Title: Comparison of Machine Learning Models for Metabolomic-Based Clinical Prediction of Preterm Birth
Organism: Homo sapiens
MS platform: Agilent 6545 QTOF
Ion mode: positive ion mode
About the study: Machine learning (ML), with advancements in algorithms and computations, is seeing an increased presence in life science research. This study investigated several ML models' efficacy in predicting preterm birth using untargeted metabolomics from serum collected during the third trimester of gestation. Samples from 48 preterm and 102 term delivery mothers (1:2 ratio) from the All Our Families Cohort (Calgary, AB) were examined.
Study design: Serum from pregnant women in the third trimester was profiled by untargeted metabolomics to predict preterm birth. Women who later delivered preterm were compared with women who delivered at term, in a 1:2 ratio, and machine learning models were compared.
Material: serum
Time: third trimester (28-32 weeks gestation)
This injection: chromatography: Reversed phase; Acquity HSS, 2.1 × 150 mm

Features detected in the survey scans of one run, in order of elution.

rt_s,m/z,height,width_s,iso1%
546,219.137,7.5e2,5,-
547,190.159,4.1e3,6,16
547,197.593,7.4e2,4,-
547,274.179,2.8e3,4,22
547,307.223,8.2e2,8,-
548,520.352,2.5e3,10,19
548,455.284,5.9e2,13,-
548,276.195,1.5e3,3,21
548,443.290,5.9e2,12,-
549,454.783,1.7e3,13,-
549,497.270,1.0e3,4,-
549,432.770,1.8e3,13,-
549,451.803,9.2e2,12,56
549,255.156,5.3e2,6,-
550,494.322,1.3e3,5,30
550,303.192,1.1e3,4,-
550,637.393,6.9e2,12,-
550,556.349,5.4e2,12,75
550,266.638,5.3e2,3,-
550,425.213,2.0e3,4,21
550,540.304,1.5e3,4,27
550,451.163,8.7e2,9,-
550,335.160,3.4e3,3,19
550,473.145,1.2e3,8,-
550,278.639,1.2e3,5,-
550,275.161,6.6e2,6,-
551,429.790,1.2e3,12,41
551,841.547,6.6e2,12,-
551,615.380,9.1e2,13,62
551,433.270,6.8e2,12,-
552,470.367,9.0e2,8,-
552,365.170,1.4e3,4,24
552,512.215,7.0e2,3,-
553,235.166,1.8e3,6,-
553,564.304,1.8e3,4,28
553,290.638,1.5e3,5,29
553,332.278,1.3e3,4,-
553,324.141,1.0e3,4,-
553,495.189,9.7e2,4,-
553,135.116,6.9e2,4,-
553,257.174,6.8e2,2,-
553,242.117,4.1e3,3,27
553,427.268,1.6e3,3,28
553,191.178,1.5e3,4,-
553,483.225,1.1e3,4,25
553,462.304,9.0e2,4,-
553,489.241,8.4e2,4,-
553,249.145,7.5e2,4,-
554,293.207,3.5e3,4,16
554,593.367,1.6e3,12,52
554,319.187,7.1e2,4,-
554,797.521,1.4e3,11,37
555,253.215,5.5e2,4,-
555,397.254,3.5e3,4,21
555,511.286,1.3e3,5,31
555,289.236,6.0e2,4,-
555,195.102,5.4e2,4,-
556,407.777,7.9e2,13,56
556,445.197,7.5e2,16,-
556,145.122,6.3e2,4,-
556,208.167,5.5e2,4,-
557,186.185,3.2e3,4,14
557,318.239,5.3e2,7,-
557,227.200,1.5e3,4,-
557,310.200,9.2e2,4,-
557,411.258,5.7e2,14,-
557,753.495,3.2e3,10,-
557,571.354,1.9e3,14,-
557,305.208,9.9e2,4,-
557,382.264,5.3e2,5,-
558,388.744,1.4e3,12,30
558,568.876,5.9e2,14,-
558,279.098,2.0e3,4,17
558,199.169,6.1e2,5,-
558,111.116,5.6e2,3,-
558,381.260,2.4e3,5,-
558,295.189,1.2e3,4,-
558,239.161,6.5e2,4,-
558,148.580,6.4e2,3,-
558,330.225,5.5e2,4,-
559,388.242,3.7e3,11,-
559,571.856,1.2e3,10,40
559,358.258,7.8e2,4,-
559,351.155,5.5e2,4,-
559,754.498,9.7e2,12,-
560,549.843,1.5e3,13,-
561,263.199,5.9e2,5,-
561,266.638,3.4e3,5,30
561,550.344,5.6e2,13,-
561,279.155,5.6e2,6,-
562,261.182,5.6e2,6,-
562,549.341,2.8e3,12,-
562,326.198,1.3e3,7,-
562,704.513,5.9e2,12,-
562,365.171,1.1e3,5,-
563,354.227,1.1e3,5,-
563,516.336,7.0e2,10,51
563,415.210,8.8e2,4,-
563,546.864,8.4e2,11,-
563,336.164,7.6e2,3,-
